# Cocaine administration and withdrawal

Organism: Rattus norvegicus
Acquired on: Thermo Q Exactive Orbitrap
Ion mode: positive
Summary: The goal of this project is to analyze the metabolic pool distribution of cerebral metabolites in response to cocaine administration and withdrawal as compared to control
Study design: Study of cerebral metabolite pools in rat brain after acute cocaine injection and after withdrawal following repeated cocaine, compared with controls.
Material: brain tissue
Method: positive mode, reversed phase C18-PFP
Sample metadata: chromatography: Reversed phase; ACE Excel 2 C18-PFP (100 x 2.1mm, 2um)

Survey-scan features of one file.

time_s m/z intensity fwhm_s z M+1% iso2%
348 905.9 2.8e4 4 - - -
349 803.4 3.3e4 9 - - -
349 584.3 3.0e4 6 - - -
349 610.3 1.3e5 8 - - -
349 598.4 6.6e4 4 - - -
349 599.8 5.2e4 6 - - -
349 452.5 5.0e4 2 - - -
349 600.7 4.4e4 4 - - -
349 556.4 4.1e4 4 - - -
349 909.8 3.2e4 5 - - -
349 674.8 3.1e4 3 - - -
349 626.7 3.0e4 2 - - -
349 900.7 9.9e4 4 - - -
349 382.7 6.2e4 3 - - -
349 375.1 5.9e4 4 - - -
349 408.5 5.5e4 3 - - -
349 902.6 4.5e4 6 - - -
349 676.4 4.3e4 2 1 60 -
349 288.1 4.2e4 14 - - -
349 602.3 4.0e4 8 - - -
349 882.8 3.9e4 3 - - -
349 557.3 3.8e4 3 - - -
349 461.4 3.7e4 3 - - -
349 365.2 3.6e4 2 - - -
349 597.4 3.5e4 3 - - -
349 632.4 3.3e4 5 - - -
349 384.4 3.0e4 6 - - -
349 664.4 2.9e4 6 - - -
349 447.4 2.9e4 4 - - -
349 675.5 2.8e4 7 - - -
350 405.7 1.0e5 2 1 31 -
350 809.8 5.8e4 3 - - -
350 385.0 5.7e4 3 1 42 -
350 606.4 5.7e4 5 - - -
350 284.5 4.9e4 3 - - -
350 374.2 4.7e4 3 - - -
350 558.1 3.3e4 4 - - -
350 632.0 3.1e4 7 - - -
350 671.7 3.1e4 3 - - -
350 592.5 2.9e4 4 - - -
